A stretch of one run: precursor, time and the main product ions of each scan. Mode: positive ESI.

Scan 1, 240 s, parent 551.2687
m/z:147.1200, I:6.7; m/z:158.1177, I:22.1; m/z:159.1187, I:6.7; m/z:169.0977, I:7.1; m/z:186.1125, I:100.0; m/z:187.1171, I:17.0; m/z:188.1513, I:5.4; m/z:199.1487, I:5.5; m/z:225.1658, I:6.5; m/z:265.1567, I:4.8; m/z:283.2063, I:16.9; m/z:286.0899, I:5.1; m/z:311.2004, I:19.4; m/z:347.1971, I:63.4; m/z:348.2023, I:11.9; m/z:366.1626, I:7.9; m/z:492.3084, I:15.1; m/z:551.2672, I:7.1

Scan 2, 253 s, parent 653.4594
m/z:359.2221, I:4.0; m/z:435.3387, I:5.3; m/z:441.2816, I:8.9; m/z:497.3447, I:12.2; m/z:498.3553, I:4.3; m/z:545.3749, I:8.2; m/z:563.3904, I:14.7; m/z:573.4470, I:4.0; m/z:581.4165, I:4.2; m/z:591.4505, I:12.3; m/z:592.4706, I:4.2; m/z:618.4379, I:4.6; m/z:635.4495, I:8.7; m/z:651.3224, I:5.8; m/z:653.4584, I:100.0

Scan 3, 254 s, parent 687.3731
m/z:114.0918, I:1.9; m/z:142.0876, I:4.5; m/z:166.0893, I:1.5; m/z:181.1049, I:0.8; m/z:216.0996, I:1.7; m/z:242.1376, I:3.4; m/z:256.1307, I:0.9; m/z:262.1429, I:1.1; m/z:289.1408, I:0.9; m/z:302.1387, I:1.8; m/z:303.1389, I:1.7; m/z:315.1656, I:2.0; m/z:327.1914, I:6.9; m/z:332.1634, I:0.8; m/z:385.1674, I:0.9; m/z:417.2063, I:1.4; m/z:424.2296, I:0.8; m/z:426.2407, I:1.4; m/z:445.2052, I:0.9; m/z:453.2198, I:0.9; m/z:480.2369, I:1.1; m/z:488.2747, I:3.5; m/z:488.3420, I:1.1; m/z:513.2611, I:0.9; m/z:521.2683, I:0.9; m/z:523.2861, I:4.0; m/z:581.2949, I:1.2; m/z:605.3303, I:2.2; m/z:666.3924, I:1.5; m/z:667.3946, I:2.5; m/z:687.3724, I:100.0

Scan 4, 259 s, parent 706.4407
m/z:350.2123, I:5.3; m/z:399.2296, I:6.1; m/z:509.2222, I:7.1; m/z:619.4102, I:5.8; m/z:627.2417, I:5.3; m/z:662.4492, I:4.4; m/z:663.4406, I:4.1; m/z:703.3655, I:5.0; m/z:706.4453, I:100.0

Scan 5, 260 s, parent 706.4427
m/z:350.2129, I:6.7; m/z:377.2188, I:2.7; m/z:395.2348, I:3.3; m/z:419.2351, I:5.5; m/z:428.2815, I:3.8; m/z:444.2663, I:5.0; m/z:506.2683, I:5.3; m/z:507.2620, I:5.0; m/z:508.2478, I:2.8; m/z:619.4039, I:8.2; m/z:662.4520, I:14.2; m/z:663.4523, I:5.1; m/z:664.4458, I:4.2; m/z:703.3533, I:2.7; m/z:704.3603, I:2.6; m/z:706.4424, I:100.0

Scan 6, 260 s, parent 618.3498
m/z:136.0614, I:44.0; m/z:137.0644, I:8.8; m/z:137.1316, I:5.5; m/z:137.1520, I:8.1; m/z:179.1049, I:10.0; m/z:190.0722, I:12.2; m/z:205.1602, I:5.7; m/z:221.1894, I:21.4; m/z:277.2147, I:20.4; m/z:295.2258, I:19.9; m/z:296.2241, I:7.7; m/z:313.1719, I:17.5; m/z:331.2325, I:7.6; m/z:341.1231, I:8.3; m/z:393.9643, I:8.5; m/z:475.9895, I:11.2; m/z:477.9962, I:9.1; m/z:558.0118, I:6.3; m/z:601.3591, I:8.5; m/z:618.3493, I:100.0

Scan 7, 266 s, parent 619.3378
m/z:137.0470, I:40.5; m/z:221.1880, I:49.5; m/z:247.9284, I:36.8; m/z:270.0050, I:33.7; m/z:279.1963, I:48.4; m/z:327.2480, I:52.6; m/z:333.1232, I:56.8; m/z:349.1706, I:57.9; m/z:351.9582, I:63.7; m/z:393.9704, I:52.6; m/z:413.9819, I:44.2; m/z:415.9714, I:52.1; m/z:455.9792, I:49.0; m/z:477.9962, I:79.5; m/z:540.0076, I:100.0; m/z:558.0184, I:91.1; m/z:617.3187, I:41.1; m/z:619.3375, I:85.8

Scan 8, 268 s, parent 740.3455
m/z:208.0923, I:4.1; m/z:246.1564, I:5.1; m/z:321.1715, I:3.6; m/z:325.1949, I:4.4; m/z:357.1093, I:5.0; m/z:386.1355, I:4.8; m/z:393.2111, I:3.7; m/z:508.2812, I:5.1; m/z:555.2418, I:12.3; m/z:556.2424, I:6.1; m/z:557.2526, I:8.8; m/z:573.2604, I:4.2; m/z:738.4326, I:3.8; m/z:740.3453, I:100.0

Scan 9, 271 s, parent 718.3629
m/z:140.1054, I:4.6; m/z:168.1004, I:19.5; m/z:169.1087, I:5.0; m/z:186.1123, I:100.0; m/z:187.1171, I:12.2; m/z:268.1590, I:3.8; m/z:325.2068, I:8.5; m/z:353.2043, I:7.4; m/z:354.2096, I:4.5; m/z:408.2358, I:3.8; m/z:487.2925, I:4.0; m/z:514.2924, I:32.4; m/z:515.2908, I:15.0; m/z:516.2939, I:5.4; m/z:714.3309, I:9.3; m/z:715.3308, I:18.6; m/z:716.3321, I:7.5; m/z:718.3554, I:14.8

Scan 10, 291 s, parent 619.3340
m/z:123.0422, I:9.0; m/z:125.9879, I:5.1; m/z:133.1029, I:6.2; m/z:137.0453, I:75.5; m/z:137.1272, I:3.3; m/z:138.0494, I:8.3; m/z:139.1098, I:7.4; m/z:140.1119, I:5.9; m/z:179.1052, I:8.3; m/z:179.1465, I:3.3; m/z:188.9820, I:3.4; m/z:197.0842, I:4.4; m/z:221.1183, I:9.8; m/z:221.1896, I:14.6; m/z:239.0906, I:6.5; m/z:243.9529, I:3.5; m/z:295.2264, I:4.5; m/z:309.2063, I:5.1; m/z:312.9375, I:4.0; m/z:313.1768, I:5.8; m/z:315.1090, I:6.6; m/z:331.1877, I:5.7; m/z:331.9518, I:8.9; m/z:393.1367, I:3.8; m/z:393.9654, I:6.4; m/z:395.9676, I:3.3; m/z:415.9705, I:5.5; m/z:449.1730, I:3.5; m/z:475.9901, I:3.9; m/z:477.9856, I:5.2; m/z:519.2422, I:12.5; m/z:520.2495, I:9.1; m/z:540.0075, I:9.6; m/z:558.0087, I:4.4; m/z:601.3218, I:4.6; m/z:619.3346, I:100.0

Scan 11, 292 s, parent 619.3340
m/z:99.0457, I:10.2; m/z:111.0836, I:9.6; m/z:121.1029, I:8.6; m/z:125.0934, I:5.2; m/z:137.0462, I:77.3; m/z:138.0461, I:11.0; m/z:139.1111, I:16.8; m/z:169.0893, I:10.1; m/z:175.1127, I:7.6; m/z:179.0755, I:9.4; m/z:179.1049, I:6.1; m/z:221.1870, I:19.3; m/z:231.1421, I:6.7; m/z:239.0853, I:5.7; m/z:246.1560, I:7.4; m/z:295.2280, I:11.6; m/z:309.2044, I:11.7; m/z:310.2013, I:5.6; m/z:311.9420, I:5.3; m/z:331.1881, I:27.9; m/z:332.1864, I:8.5; m/z:333.1198, I:6.8; m/z:337.1080, I:7.2; m/z:381.1430, I:7.6; m/z:393.1381, I:9.4; m/z:393.9684, I:13.1; m/z:413.9765, I:6.5; m/z:449.1615, I:8.1; m/z:455.9849, I:13.8; m/z:519.2460, I:12.2; m/z:520.2440, I:13.2; m/z:540.0065, I:16.9; m/z:558.0212, I:9.5; m/z:601.3145, I:8.9; m/z:619.3334, I:100.0

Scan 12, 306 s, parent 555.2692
m/z:313.2731, I:8.9; m/z:338.6751, I:7.2; m/z:425.2124, I:5.0; m/z:553.3419, I:6.9; m/z:555.2674, I:100.0

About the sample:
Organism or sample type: Cyanobacteria
MS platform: maXis
Project: Cyanobacteria Plate 32 33 34
MassIVE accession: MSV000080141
